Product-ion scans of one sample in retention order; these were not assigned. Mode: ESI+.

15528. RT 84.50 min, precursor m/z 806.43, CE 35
m/z	rel_int
788.3948	999
770.3238	767
482.5229	622
560.2672	565
590.4423	555
608.2879	554
751.8788	431
747.8230	369
775.5639	271
542.6976	215
464.8279	193

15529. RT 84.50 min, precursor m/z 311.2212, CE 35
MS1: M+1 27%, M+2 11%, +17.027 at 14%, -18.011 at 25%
m/z	rel_int
293.3275	999
275.1027	167
253.2236	100
165.1590	42

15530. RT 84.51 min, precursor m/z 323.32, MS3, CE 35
m/z	rel_int
305.2632	999
143.0683	446
147.2388	403
269.3930	213
243.2277	206
247.4755	206
295.1673	162
168.8017	133
306.8892	128
277.8417	127
163.0962	119
279.1984	118
209.1188	96
135.3052	52

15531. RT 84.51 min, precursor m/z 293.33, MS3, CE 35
m/z	rel_int
275.2503	999
234.6805	273
229.0728	205
233.1252	150
208.8893	137

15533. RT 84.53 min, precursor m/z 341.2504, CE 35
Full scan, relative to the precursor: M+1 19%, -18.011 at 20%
m/z	rel_int
323.3354	999

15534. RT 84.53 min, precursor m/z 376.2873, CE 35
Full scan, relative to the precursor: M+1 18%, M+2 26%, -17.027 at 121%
m/z	rel_int
341.3232	999
359.1495	981
323.3726	543
309.3084	482
305.2092	288
331.2311	192
124.9938	120
326.9672	113
200.2339	76
316.3446	70

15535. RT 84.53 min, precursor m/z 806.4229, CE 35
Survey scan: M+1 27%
m/z	rel_int
560.3709	999
788.4341	334
590.1248	255
770.2471	189
542.3554	98
764.9028	53

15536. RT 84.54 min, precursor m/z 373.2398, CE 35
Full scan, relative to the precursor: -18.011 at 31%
m/z	rel_int
355.2700	999
279.1133	444
171.1233	174
265.2289	170
293.2118	151
337.0212	129
133.0738	128
186.8093	111
327.2299	105
167.1288	100
324.1195	99
338.2711	67
124.8654	52
356.0565	49
173.0213	46
271.0915	43
210.9639	43
131.0217	40

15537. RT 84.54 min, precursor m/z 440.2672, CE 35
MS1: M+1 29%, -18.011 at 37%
m/z	rel_int
422.2088	999
369.3308	226
183.2274	183
394.1933	180
380.4002	172
363.1736	156
423.2386	132
353.3245	127
236.0630	125
313.1393	115
148.8386	107
393.3277	92
199.9585	89
219.0053	75
333.2984	69
185.0733	62
137.1358	61
295.3239	59
379.2136	51
170.9307	48
405.1985	46
356.8965	46
173.1085	46
202.9421	43
221.2254	43
161.1326	41

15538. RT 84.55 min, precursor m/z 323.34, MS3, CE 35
m/z	rel_int
305.3055	999
247.3364	462
183.0661	313
197.0867	309
169.0340	252
245.2556	202
287.3112	155
107.1489	134
303.2969	109
195.0802	93
155.2688	71
236.4646	69
135.0119	56
307.3304	56
156.8079	55
281.2357	54
193.0413	53
267.0833	53
249.4594	48
129.0525	47
224.9191	46
151.0480	42
133.1313	42

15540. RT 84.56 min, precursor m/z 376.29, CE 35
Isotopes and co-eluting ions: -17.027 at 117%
m/z	rel_int
341.2008	999
358.9597	573
327.1107	172
362.7471	103
358.1939	92
261.2585	87
267.1650	59
184.0262	59

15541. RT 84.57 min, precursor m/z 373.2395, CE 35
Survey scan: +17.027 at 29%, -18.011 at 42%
m/z	rel_int
355.2719	999
161.1412	239
311.3507	57
277.1434	55

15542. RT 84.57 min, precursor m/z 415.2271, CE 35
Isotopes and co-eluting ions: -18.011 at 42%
m/z	rel_int
397.3130	999
140.8691	732
299.0593	347
190.1718	215
262.2465	193
270.7833	145
384.2508	123
342.9885	116
342.0301	95
311.0292	61

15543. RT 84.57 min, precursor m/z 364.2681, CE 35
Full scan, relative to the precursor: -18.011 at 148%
m/z	rel_int
346.2388	999
305.2877	440
355.6960	340
328.6658	312
137.0160	233
123.1342	201
185.0301	195
277.1241	195
113.1013	162
197.1078	162
317.3707	156
240.9212	147
287.0169	137
248.0612	136
125.0973	124
207.1870	124
168.8651	111
154.9945	94
336.3760	85
126.9381	72
181.1342	65
323.0040	47

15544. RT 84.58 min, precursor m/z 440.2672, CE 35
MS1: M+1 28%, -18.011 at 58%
m/z	rel_int
422.4165	999
177.0386	327
318.2076	221
357.1536	180
193.8936	173
393.0608	162
263.1138	159
389.2052	149
286.7013	149
404.9033	148
296.6987	140
273.0697	125
398.9050	114
217.1312	111
335.2052	106
189.0620	102
201.1572	101
243.1517	92
208.8956	82
376.8987	78
315.2632	73
404.2621	73
194.9480	72
176.1477	53
343.9781	49
405.7608	49

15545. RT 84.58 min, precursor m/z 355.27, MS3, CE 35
m/z	rel_int
337.3218	999
273.5098	603
233.5425	399
271.3408	315
231.2345	302
173.0605	216
211.0197	205
145.2410	199
311.3307	184
298.5957	121
290.5124	120
207.2145	119
327.3544	110
121.0822	88

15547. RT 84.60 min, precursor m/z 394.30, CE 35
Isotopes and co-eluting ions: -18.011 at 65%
m/z	rel_int
341.3596	999
376.3190	535
283.2551	261
328.8519	183
345.3643	163
377.2402	146
323.3932	143
215.2752	137
311.1153	117
362.7944	83
285.1980	82
183.0095	55

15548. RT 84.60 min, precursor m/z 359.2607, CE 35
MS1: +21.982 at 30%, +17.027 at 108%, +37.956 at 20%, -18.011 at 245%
m/z	rel_int
341.3091	999
251.1994	272
265.2909	180
247.1831	96
340.6794	51

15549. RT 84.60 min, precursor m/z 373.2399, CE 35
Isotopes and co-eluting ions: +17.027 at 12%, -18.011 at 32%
m/z	rel_int
355.1789	999
337.4164	156
265.1809	92
279.1996	87
232.8752	58
313.1843	56
173.1499	55
326.7285	49
312.3740	46
142.8757	46
121.0459	43
341.6505	42
335.1931	41

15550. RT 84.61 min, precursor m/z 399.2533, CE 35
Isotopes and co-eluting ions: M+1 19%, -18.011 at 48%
m/z	rel_int
381.4686	999
311.2064	699
297.3276	399
380.7986	348
353.3114	342
363.1125	239
229.2293	224
325.2171	150
305.1080	134
213.2241	115
268.1584	114
254.9366	110
162.8499	107
218.0195	104
269.3224	90
253.1288	84
283.0103	80
242.0706	67
301.1900	61
382.8937	61
339.2303	48
299.6772	48

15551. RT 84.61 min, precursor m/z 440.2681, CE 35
m/z	rel_int
422.2905	999
341.9860	388
380.0978	275
391.3061	228
405.0352	202
287.2764	192
149.1110	187
409.3106	179
418.5061	165
349.3081	150
400.2930	137
165.1708	131
402.3583	126
346.3750	126
151.0888	122
202.9087	121
413.1567	120
370.9609	118
353.2888	117
393.2019	117
433.3816	117
312.2207	112
217.9870	108
139.0717	108
193.1796	104
411.2845	99
188.9922	98
406.3143	94
169.0362	84
267.7263	82
245.0205	80
263.3197	77
423.5076	75
293.3042	75
198.1036	71
280.9073	70

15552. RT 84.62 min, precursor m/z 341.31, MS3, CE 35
m/z	rel_int
323.1471	999
233.4204	264
301.1159	213
234.8570	181
163.0149	177
201.1785	121
158.7569	93
164.9438	84
107.1015	70
138.9741	62
121.0814	56
187.1177	56
243.1321	47
182.8471	47
241.2629	47
173.2221	42

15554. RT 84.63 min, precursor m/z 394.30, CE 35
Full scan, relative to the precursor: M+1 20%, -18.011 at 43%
m/z	rel_int
341.3669	999
376.7333	892
271.3176	508
375.8387	477
363.4084	255
344.8445	220
336.3322	219
377.3656	183
384.7329	143
295.1322	139
323.1456	103
327.2239	90
180.8293	89
129.0735	66
265.1731	62
352.9900	56
189.1886	56
303.2631	53
340.7079	51
155.1947	47
184.8295	44

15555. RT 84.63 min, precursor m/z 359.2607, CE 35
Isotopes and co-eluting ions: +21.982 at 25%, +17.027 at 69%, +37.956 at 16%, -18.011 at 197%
m/z	rel_int
341.3129	999
251.3078	229
265.2657	123

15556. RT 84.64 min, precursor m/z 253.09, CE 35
m/z	rel_int
235.1775	999
197.1106	330
217.2074	216
150.9673	214
207.1327	209
237.8584	179
209.2285	169
97.0495	124
132.1102	102
116.1523	91
182.0468	65
186.2029	58
183.1814	48

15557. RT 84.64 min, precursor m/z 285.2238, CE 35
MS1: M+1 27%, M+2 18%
m/z	rel_int
267.1364	999
171.0590	178
207.0549	135
238.9924	66
211.0493	60
243.1920	57
184.9579	53

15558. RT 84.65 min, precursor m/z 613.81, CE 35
m/z	rel_int
596.4507	999
512.2072	436
358.1718	394
595.1480	387
569.3279	382
525.4357	339
528.3804	338
577.7198	338
597.3126	296
457.3565	205
491.5664	174
312.8782	170
413.2213	136
551.3459	134
321.2742	127
579.0959	120
567.2567	113
524.1079	106
529.1961	100
545.9888	88
416.4357	78
305.1685	78
206.0987	64
534.9031	64
547.1466	57
361.3336	57

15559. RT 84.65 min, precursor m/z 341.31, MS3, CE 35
m/z	rel_int
323.2497	999
251.3848	125
233.2913	109
172.9550	99
271.3562	80
135.0337	74
303.4429	64
247.3062	57
145.1480	52
149.1069	43
107.3045	42

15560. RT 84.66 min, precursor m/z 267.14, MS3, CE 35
m/z	rel_int
239.1959	999
154.9297	453
129.0678	422
216.6380	315
185.1580	310
249.6861	306
181.1106	287
110.9455	286
257.2371	281
246.8620	257
122.6003	249
126.8834	236
153.3325	226
97.1832	140
169.3337	119
197.1767	109

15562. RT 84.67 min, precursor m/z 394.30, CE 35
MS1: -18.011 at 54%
m/z	rel_int
341.2841	999
376.0953	475
358.4441	366
384.8287	338
359.1030	274
243.0678	184
345.1081	177
351.4065	159
120.9038	157
363.0462	149
169.2159	116
282.0073	114
250.0298	90
349.4082	83
197.2456	70
279.2819	69
342.8639	65
189.1212	48
151.1404	44
335.9156	40
206.9745	40

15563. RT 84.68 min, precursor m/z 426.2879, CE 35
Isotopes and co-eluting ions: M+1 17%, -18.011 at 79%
m/z	rel_int
408.1396	999
409.2588	252
326.2711	185
385.0309	135
143.0668	125
307.0126	110
244.0644	110
312.2643	100
156.9538	80
278.2463	78
395.2203	70
137.9897	61
255.1819	58
364.3904	56
391.2653	53
357.1317	48
324.2108	45
354.1337	40

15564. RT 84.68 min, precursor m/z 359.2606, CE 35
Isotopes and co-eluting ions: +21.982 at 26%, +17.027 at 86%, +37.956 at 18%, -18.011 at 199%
m/z	rel_int
341.2727	999
251.2617	248
265.2089	97
315.2682	65

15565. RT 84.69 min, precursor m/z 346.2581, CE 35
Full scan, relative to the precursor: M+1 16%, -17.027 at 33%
m/z	rel_int
328.1198	999
329.1143	566
293.1421	225
279.1256	199
195.1080	194
310.9250	176
154.9542	165
315.2938	147
213.1773	129
310.2785	98
151.9994	91
231.1972	60
189.1424	59
200.0403	58
299.8914	57
152.9504	56
233.1373	54
286.1628	54
293.8025	52
277.2927	49
135.0408	47
304.0796	45
237.0558	42
183.1805	40

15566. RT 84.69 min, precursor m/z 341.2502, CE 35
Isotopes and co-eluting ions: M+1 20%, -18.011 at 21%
m/z	rel_int
325.2772	999
247.1695	51
171.1783	47

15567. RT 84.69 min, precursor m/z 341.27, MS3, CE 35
m/z	rel_int
323.4155	999
247.3660	179
251.2103	141
229.0526	128
121.0680	117
159.0068	101
305.4500	78
233.4459	73
284.9866	73
283.4917	68
135.0512	47
196.8891	44
144.7156	42
235.3508	41

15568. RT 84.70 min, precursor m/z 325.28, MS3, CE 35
m/z	rel_int
307.2434	999
170.9293	177
168.9791	148
251.2432	132
101.1389	108
185.1161	99
297.2745	87
135.1524	74
248.6127	70
219.3488	59
230.9894	58
172.3305	47

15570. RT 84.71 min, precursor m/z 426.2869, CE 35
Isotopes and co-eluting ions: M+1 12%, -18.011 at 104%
m/z	rel_int
408.2528	999
409.2143	221
407.4374	206
398.1624	112
385.2189	80
384.3295	72
339.9604	68
411.2556	64
364.1179	59
417.4699	53
352.4007	50
326.1823	46
368.0586	46

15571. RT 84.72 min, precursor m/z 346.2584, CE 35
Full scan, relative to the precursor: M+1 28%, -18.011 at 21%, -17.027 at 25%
m/z	rel_int
328.3787	999
329.2928	268
327.7673	238
310.7257	195
304.9119	172
241.0782	168
235.1122	167
211.1877	163
297.1953	144
98.9268	144
112.8424	138
181.0760	114
161.1724	71
269.0059	56
221.2430	51
179.2199	47
239.0763	43

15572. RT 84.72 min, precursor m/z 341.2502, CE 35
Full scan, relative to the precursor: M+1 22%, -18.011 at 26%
m/z	rel_int
325.2881	999
307.3588	71

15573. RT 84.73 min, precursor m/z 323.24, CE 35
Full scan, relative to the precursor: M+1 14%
m/z	rel_int
305.2821	999
141.0592	369
308.0699	360
168.9357	320
110.9774	227
241.1605	195
235.2310	193
268.1456	182
245.2504	168
185.0704	152
249.2479	145
215.1555	141
165.1720	136
263.1114	122
173.1079	112
135.0443	112
277.2218	109
303.1195	100
195.0823	99
193.1010	98
280.2301	93
288.1940	90
163.1588	88
261.0831	87
153.1543	79
121.0264	79
158.9590	76
239.3042	76
267.3208	76
191.2398	73
261.9731	71
304.0221	68
287.2785	66
274.1498	65
128.9406	63
101.1219	52

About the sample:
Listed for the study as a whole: food metagenome, blank sample
Mass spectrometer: LTQ-FT (Thermo Fisher Scientific)
This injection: food: Yogurt; organism: food metagenome
Study: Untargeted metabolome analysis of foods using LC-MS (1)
